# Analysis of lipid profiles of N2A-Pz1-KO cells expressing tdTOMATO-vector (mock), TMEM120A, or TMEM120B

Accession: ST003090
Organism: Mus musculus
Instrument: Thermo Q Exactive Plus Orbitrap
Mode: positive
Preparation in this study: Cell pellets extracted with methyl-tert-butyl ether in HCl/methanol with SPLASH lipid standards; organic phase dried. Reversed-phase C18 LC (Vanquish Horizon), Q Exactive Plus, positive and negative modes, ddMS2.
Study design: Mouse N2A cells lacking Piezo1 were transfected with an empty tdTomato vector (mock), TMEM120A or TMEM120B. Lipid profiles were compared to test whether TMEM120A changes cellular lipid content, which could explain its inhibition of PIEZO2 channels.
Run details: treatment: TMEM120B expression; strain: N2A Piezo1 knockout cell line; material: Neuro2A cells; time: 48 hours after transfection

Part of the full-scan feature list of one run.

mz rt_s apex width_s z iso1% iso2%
548.2974 526 3.9e5 16 1 30 -
498.2816 526 3.9e5 13 1 33 -
518.3233 526 2.7e5 20 1 27 26
402.3570 526 6.8e5 11 1 27 -
655.3147 527 5.7e5 11 1 38 11
468.3887 527 2.8e5 14 - - -
672.3414 527 1.8e5 10 1 48 -
356.2788 527 1.5e5 13 1 22 -
776.5714 527 1.2e5 13 - - -
598.3071 527 8.0e4 31 - - -
522.2584 528 3.2e5 12 - - -
372.3465 528 2.2e5 13 1 25 -
435.2498 528 8.0e4 15 - - -
360.3618 528 2.1e5 12 1 31 -
357.3550 528 7.4e4 17 - - -
732.5453 529 1.9e5 16 1 50 -
467.2763 529 1.4e5 11 - - -
523.2620 529 8.9e4 9 - - -
485.2868 530 3.4e5 11 1 25 -
469.3924 530 9.3e4 15 - - -
342.3361 530 9.0e4 11 1 34 -
350.2894 530 8.7e4 20 - - -
577.3831 530 1.2e5 11 1 24 -
623.3180 531 4.9e5 17 1 35 8
616.3446 531 2.8e5 11 1 30 -
313.2559 531 1.7e5 13 - - -
645.4966 531 1.4e5 17 1 29 -
645.2999 531 1.1e5 16 - - -
498.2582 531 1.0e5 19 - - -
375.2371 531 8.4e4 10 - - -
605.3075 532 4.2e5 11 1 30 -
424.3625 532 2.9e5 14 1 24 -
688.5192 532 2.7e5 16 1 49 -
497.3318 532 1.2e5 19 - - -
382.3309 532 7.8e4 16 - - -
532.2793 533 9.2e4 15 - - -
317.2080 533 2.9e5 16 1 22 -
340.2841 533 1.2e5 15 1 23 -
339.1951 533 1.1e5 9 - - -
444.2984 533 1.0e5 11 - - -
570.3755 534 1.7e5 11 1 32 -
583.3137 534 1.3e5 12 - - -
364.3412 534 7.0e4 12 - - -
410.3469 534 8.5e4 9 - - -
414.1821 534 7.6e4 13 - - -
391.1060 534 7.3e4 10 - - -
506.1959 534 7.2e4 7 - - -
532.3506 534 7.1e4 11 - - -
370.1276 535 1.7e5 11 - - -
505.3555 535 2.2e5 12 - - -
496.2403 535 1.7e5 12 1 31 -
488.3247 535 1.1e5 10 1 26 -
457.2321 535 1.1e5 13 - - -
470.2447 536 3.6e5 11 - - -
475.2619 536 2.6e5 14 - - -
476.3211 536 1.4e5 15 1 27 -
386.1507 536 1.2e5 11 1 27 -
644.4931 536 3.5e5 17 - - -
434.2660 536 8.7e4 10 - - -
568.2613 536 7.3e4 20 - - -
329.2105 537 2.1e5 12 1 25 -
454.3282 537 4.7e5 11 1 23 -
329.1588 537 3.0e5 11 1 16 -
556.2870 537 1.5e5 11 1 29 -
404.2352 538 6.7e5 12 1 12 -
425.2137 538 5.1e5 13 1 22 -
448.2900 538 2.4e5 13 - - -
358.2405 538 1.4e5 14 - - -
420.2584 538 1.1e5 13 - - -
503.3761 538 2.2e5 13 - - -
380.3362 538 2.2e5 15 - - -
570.4565 538 1.8e5 17 - - -
559.3232 538 1.5e5 10 - - -
314.2762 538 8.0e4 12 - - -
518.3463 539 1.1e5 13 1 38 -
528.3286 539 1.1e5 8 1 28 -
476.3109 539 7.1e4 11 - - -
504.3052 540 4.7e5 9 1 30 -
600.4670 540 4.5e5 17 1 35 -
475.2810 540 9.8e4 10 - - -
528.3650 540 2.4e5 10 1 29 -
507.3282 540 7.7e4 12 - - -
393.2392 541 3.1e5 17 - - -
366.3206 541 1.5e5 11 - - -
493.2918 541 4.9e5 11 - - -
411.2497 541 1.8e5 16 1 27 -
533.2839 541 1.6e5 18 1 31 -
428.2764 541 1.6e5 17 - - -
346.3308 542 4.2e5 14 1 25 -
313.2730 542 2.7e5 38 - - -
365.3043 542 2.2e5 13 - - -
313.2369 542 9.7e4 10 - - -
357.3468 543 1.8e5 12 1 25 -
740.4331 543 7.3e4 21 - - -
353.2653 543 1.3e5 14 - - -
402.3482 543 8.3e4 11 - - -
574.3130 544 2.6e5 18 - - -
430.4246 544 1.5e5 11 1 32 -
550.3468 544 8.4e4 5 - - -
484.3024 544 8.0e4 15 - - -
